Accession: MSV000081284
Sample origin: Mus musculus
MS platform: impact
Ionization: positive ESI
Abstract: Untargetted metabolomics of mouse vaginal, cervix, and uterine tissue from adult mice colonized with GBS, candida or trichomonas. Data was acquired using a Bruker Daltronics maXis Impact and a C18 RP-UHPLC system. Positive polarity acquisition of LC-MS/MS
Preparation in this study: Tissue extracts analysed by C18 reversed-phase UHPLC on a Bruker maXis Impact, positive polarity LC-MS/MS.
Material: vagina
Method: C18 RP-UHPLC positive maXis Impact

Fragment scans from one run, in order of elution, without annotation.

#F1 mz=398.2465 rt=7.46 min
398.245 | 999; 337.207 | 93; 184.071 | 55; 331.216 | 54; 338.208 | 45
313.195 | 29; 115.960 | 28

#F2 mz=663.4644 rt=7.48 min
663.464 | 999; 184.077 | 113; 311.300 | 50; 204.033 | 22

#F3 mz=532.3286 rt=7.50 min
311.296 | 999; 532.328 | 308; 312.298 | 203; 102.091 | 125; 408.344 | 66
313.302 | 29

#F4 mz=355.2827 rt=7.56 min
355.282 | 999; 184.073 | 131; 185.078 | 46; 335.186 | 43; 264.265 | 38

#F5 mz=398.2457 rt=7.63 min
398.246 | 999; 337.207 | 328; 184.073 | 130; 125.000 | 113; 338.212 | 107
311.296 | 98; 319.196 | 94

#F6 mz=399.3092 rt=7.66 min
399.310 | 999; 311.295 | 87; 337.207 | 67; 184.076 | 39; 338.206 | 36
319.196 | 30; 163.017 | 27

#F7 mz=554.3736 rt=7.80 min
554.372 | 999; 184.073 | 392; 552.401 | 145; 104.108 | 94; 185.078 | 50
340.317 | 49; 369.338 | 42; 299.195 | 37; 86.098 | 33; 389.243 | 30
258.110 | 28

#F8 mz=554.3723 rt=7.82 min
554.374 | 999; 184.074 | 124; 369.340 | 62; 552.403 | 33; 104.108 | 33
373.213 | 29; 447.285 | 29; 311.292 | 24; 389.253 | 23

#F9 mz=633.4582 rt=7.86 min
633.457 | 999; 311.295 | 147; 510.281 | 50; 90.978 | 47

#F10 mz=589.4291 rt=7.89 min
589.429 | 999; 311.294 | 173; 519.263 | 102; 520.272 | 56; 558.020 | 42

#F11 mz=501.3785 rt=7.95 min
501.377 | 999; 498.284 | 140; 499.291 | 72; 158.965 | 31

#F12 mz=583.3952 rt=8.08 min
583.394 | 999; 558.017 | 27; 581.310 | 24; 519.259 | 21; 184.076 | 17
389.250 | 16

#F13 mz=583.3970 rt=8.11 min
583.393 | 999; 558.015 | 53; 519.260 | 37; 581.362 | 22; 184.076 | 19

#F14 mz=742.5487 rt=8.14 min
184.074 | 999; 601.523 | 236; 603.535 | 206; 602.525 | 96; 604.539 | 76
599.504 | 69; 146.983 | 50; 742.539 | 44; 185.077 | 43; 703.471 | 43
164.009 | 40; 313.277 | 37; 306.279 | 33; 740.556 | 30; 109.102 | 29
463.225 | 24; 682.483 | 22; 666.478 | 22; 605.490 | 21; 605.546 | 21
121.100 | 20

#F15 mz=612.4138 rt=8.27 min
612.416 | 999; 301.211 | 148; 557.171 | 31; 609.387 | 21; 302.219 | 21

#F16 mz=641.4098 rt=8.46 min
641.415 | 999; 639.387 | 189; 283.262 | 74; 311.293 | 40; 184.078 | 19
638.392 | 17; 638.430 | 17; 86.097 | 16; 255.230 | 16

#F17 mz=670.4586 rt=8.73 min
670.459 | 999; 667.425 | 25; 184.076 | 21; 621.423 | 15; 505.332 | 15
311.257 | 14

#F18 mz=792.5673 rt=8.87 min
184.074 | 999; 655.571 | 304; 651.534 | 284; 146.983 | 250; 652.539 | 163
604.539 | 152; 731.498 | 133; 790.573 | 123; 605.552 | 102; 733.514 | 92
732.498 | 82; 656.575 | 79; 185.076 | 57; 653.542 | 54; 86.098 | 51
603.537 | 51; 734.522 | 46; 735.495 | 46; 611.501 | 42; 756.561 | 40
649.526 | 39; 607.511 | 37; 606.551 | 35; 697.474 | 30; 97.100 | 29
341.307 | 27; 354.279 | 25; 95.086 | 25; 109.101 | 23; 164.008 | 23
267.272 | 23; 609.529 | 23; 385.276 | 21; 337.277 | 21; 586.537 | 21

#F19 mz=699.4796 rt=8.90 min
699.477 | 999; 184.075 | 405; 339.291 | 272; 313.275 | 90; 340.294 | 61
311.259 | 53; 364.264 | 43; 279.271 | 39; 697.487 | 39; 164.009 | 39
561.523 | 28; 265.255 | 26; 266.285 | 23; 125.001 | 23

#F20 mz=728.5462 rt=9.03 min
184.074 | 999; 146.983 | 307; 337.274 | 180; 339.290 | 148; 669.450 | 110
545.455 | 85; 670.454 | 69; 668.501 | 69; 523.477 | 64; 524.479 | 54
340.291 | 47; 587.535 | 40; 544.515 | 40; 585.529 | 39; 667.476 | 39
338.276 | 36; 86.097 | 32; 725.517 | 30; 390.277 | 30; 164.992 | 30
586.529 | 30; 95.085 | 29; 109.103 | 28; 97.102 | 28; 308.301 | 28
542.497 | 27; 265.254 | 27; 666.479 | 24; 726.536 | 23; 362.280 | 23
361.273 | 23; 546.460 | 22; 185.076 | 21; 107.086 | 21; 726.498 | 20

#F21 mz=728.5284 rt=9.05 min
184.074 | 999; 146.983 | 292; 339.289 | 250; 728.518 | 204; 337.274 | 139
669.443 | 107; 523.473 | 105; 545.455 | 80; 670.448 | 72; 668.500 | 61
86.097 | 54; 340.295 | 52; 544.508 | 46; 338.278 | 41; 125.000 | 37
542.493 | 36; 524.480 | 33; 265.253 | 32; 546.459 | 32; 95.086 | 31
585.523 | 30; 97.067 | 28; 666.487 | 27; 361.278 | 27; 587.538 | 26
390.281 | 24; 135.116 | 24; 725.549 | 24; 726.563 | 23; 362.275 | 22
185.079 | 21; 97.102 | 20; 164.010 | 20; 308.296 | 20

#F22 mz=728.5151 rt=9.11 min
184.074 | 999; 339.290 | 186; 146.982 | 145; 337.276 | 143; 545.456 | 69
669.446 | 64; 340.296 | 62; 523.472 | 55; 338.279 | 37; 125.001 | 36
390.279 | 35; 585.528 | 32; 546.462 | 30; 725.536 | 27; 666.489 | 24
668.502 | 23; 524.479 | 23; 587.542 | 22; 121.101 | 22; 392.292 | 21
544.511 | 20

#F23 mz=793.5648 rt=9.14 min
184.074 | 999; 651.536 | 571; 146.983 | 424; 655.569 | 286; 733.516 | 248
652.542 | 235; 782.567 | 164; 734.516 | 124; 656.571 | 93; 756.555 | 83
611.469 | 81; 653.548 | 78; 621.490 | 74; 605.550 | 59; 587.537 | 57
723.499 | 57; 609.517 | 55; 735.505 | 52; 606.554 | 51; 599.499 | 48
732.509 | 47; 790.571 | 44; 745.482 | 43; 773.506 | 43; 791.581 | 43
783.571 | 43; 86.098 | 42; 649.517 | 42; 612.467 | 38; 341.309 | 37
697.484 | 35; 185.077 | 35; 757.556 | 35; 354.281 | 34; 589.528 | 32
654.550 | 30

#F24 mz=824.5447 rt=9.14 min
756.553 | 999; 184.074 | 866; 146.983 | 633; 757.554 | 603; 697.477 | 398
573.485 | 260; 698.482 | 155; 645.485 | 143; 551.502 | 137; 769.481 | 117
185.077 | 115; 639.494 | 100; 574.490 | 94; 758.558 | 92; 86.098 | 87
681.588 | 80; 763.492 | 79; 770.487 | 78; 771.495 | 76; 822.547 | 73
623.500 | 72; 625.524 | 72; 637.497 | 61; 647.500 | 59; 821.570 | 58
782.571 | 55; 699.483 | 48; 762.463 | 48; 804.559 | 47; 646.480 | 46
621.487 | 43; 441.236 | 42; 643.529 | 41; 637.459 | 41; 754.549 | 39
600.508 | 37

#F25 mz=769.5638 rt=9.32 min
184.074 | 999; 146.982 | 298; 707.502 | 180; 627.537 | 164; 766.573 | 127
756.552 | 96; 767.584 | 74; 723.499 | 72; 708.505 | 71; 599.505 | 64
86.098 | 61; 628.537 | 61; 757.563 | 53; 185.078 | 51; 577.516 | 49
629.539 | 44; 697.479 | 43; 573.489 | 42; 583.507 | 40; 561.529 | 39
698.478 | 34; 164.009 | 32; 551.502 | 32; 584.543 | 27; 562.522 | 27
709.501 | 23; 120.969 | 23; 71.085 | 21; 239.239 | 21; 109.102 | 21

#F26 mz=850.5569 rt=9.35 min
782.570 | 999; 783.572 | 559; 146.982 | 537; 723.496 | 381; 599.508 | 217
577.521 | 161; 724.498 | 115; 184.073 | 96; 600.505 | 90; 784.569 | 83
725.503 | 68; 578.523 | 66; 86.098 | 56; 848.579 | 56; 305.980 | 46
164.991 | 35; 847.563 | 30; 665.516 | 28; 789.496 | 27; 663.498 | 26

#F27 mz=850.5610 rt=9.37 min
782.568 | 999; 783.572 | 492; 146.982 | 469; 723.495 | 367; 599.502 | 249
724.498 | 160; 577.518 | 91; 600.509 | 90; 184.073 | 90; 784.568 | 90
725.505 | 48; 780.559 | 48; 86.097 | 44; 578.522 | 44; 789.498 | 41
848.556 | 37; 601.511 | 28; 847.553 | 28

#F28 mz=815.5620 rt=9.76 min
815.564 | 999; 184.074 | 974; 812.522 | 360; 146.981 | 190; 813.515 | 162
185.078 | 135; 627.538 | 133; 629.550 | 113; 812.607 | 87; 755.499 | 78
813.608 | 71; 628.534 | 67; 782.572 | 58; 86.096 | 58; 164.011 | 49
757.533 | 47; 756.539 | 42; 528.249 | 42; 811.605 | 42; 341.303 | 41
208.001 | 40; 774.500 | 38; 675.545 | 36; 677.546 | 33; 759.508 | 33
808.593 | 31

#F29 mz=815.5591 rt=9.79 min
815.565 | 999; 184.075 | 729; 812.516 | 174; 146.982 | 143; 813.522 | 101
627.533 | 70; 628.544 | 62; 629.556 | 62; 185.077 | 56; 755.499 | 54
341.306 | 53; 673.522 | 49; 812.618 | 48; 674.516 | 38; 207.993 | 37
813.626 | 37; 782.559 | 36; 775.514 | 32; 756.544 | 29; 756.506 | 28
120.965 | 27; 813.469 | 27; 757.512 | 25; 157.108 | 24; 232.910 | 24
811.599 | 24

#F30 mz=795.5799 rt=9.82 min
184.076 | 999; 146.984 | 597; 782.564 | 362; 653.549 | 319; 599.498 | 180
783.574 | 172; 749.510 | 168; 655.558 | 166; 792.591 | 161; 780.554 | 159
577.523 | 151; 86.096 | 143; 625.512 | 140; 755.503 | 135; 723.498 | 132
654.565 | 121; 164.008 | 113; 737.468 | 110; 734.525 | 96; 793.588 | 90
597.488 | 86; 603.520 | 80; 651.529 | 78; 750.529 | 74; 185.079 | 72
771.170 | 72; 721.477 | 67; 600.502 | 66; 623.508 | 66; 724.494 | 65
656.562 | 64; 657.530 | 62; 781.561 | 62; 654.519 | 57; 97.105 | 54
265.258 | 54

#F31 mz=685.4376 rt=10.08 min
685.439 | 999; 682.793 | 439; 683.124 | 268; 683.457 | 249; 683.799 | 72
184.073 | 55; 682.473 | 43

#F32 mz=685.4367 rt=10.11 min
685.436 | 999; 683.127 | 347; 682.794 | 213; 683.464 | 203; 683.795 | 52
184.074 | 41

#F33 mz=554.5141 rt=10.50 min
264.269 | 999; 252.268 | 326; 265.273 | 305; 142.939 | 200; 282.280 | 199
518.501 | 78; 283.283 | 67; 551.359 | 40; 253.273 | 38; 266.276 | 33
506.493 | 33; 135.115 | 33; 536.516 | 28

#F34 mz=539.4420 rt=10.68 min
539.442 | 999; 129.988 | 425; 536.336 | 148; 265.964 | 135; 537.337 | 116
158.963 | 100; 200.956 | 60; 197.976 | 59; 226.948 | 49; 537.260 | 41

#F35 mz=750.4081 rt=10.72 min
709.382 | 999; 710.385 | 476; 711.382 | 437; 712.381 | 192; 226.952 | 44
713.384 | 26; 711.301 | 23; 750.413 | 22

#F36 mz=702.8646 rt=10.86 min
226.952 | 999; 158.964 | 168; 265.965 | 112; 362.929 | 112; 430.913 | 60
90.977 | 58; 645.362 | 40; 294.943 | 37; 129.989 | 36; 565.454 | 34
677.791 | 34; 184.066 | 33; 227.953 | 32

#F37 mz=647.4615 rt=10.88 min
647.456 | 999; 441.290 | 198; 226.954 | 149; 158.966 | 92; 265.967 | 74
90.974 | 68; 347.174 | 63; 291.114 | 61; 304.975 | 60; 243.947 | 56
129.987 | 55; 442.292 | 55

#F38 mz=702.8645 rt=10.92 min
226.951 | 999; 158.964 | 219; 362.928 | 121; 90.975 | 75; 265.962 | 71
430.913 | 53; 227.956 | 45; 129.988 | 41; 197.977 | 39; 294.949 | 34

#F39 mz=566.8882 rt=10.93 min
264.269 | 999; 226.952 | 961; 158.964 | 467; 265.272 | 231; 282.280 | 223
90.977 | 193; 252.268 | 137; 262.251 | 101; 546.526 | 43; 129.985 | 35
227.958 | 35; 263.263 | 23; 95.087 | 23; 362.925 | 23; 564.373 | 23
197.973 | 22; 253.273 | 22; 266.276 | 22

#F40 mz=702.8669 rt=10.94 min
226.952 | 999; 158.965 | 255; 362.927 | 144; 294.941 | 98; 90.978 | 86
227.956 | 76; 265.964 | 55; 226.912 | 52; 430.915 | 50; 197.977 | 41
700.493 | 34
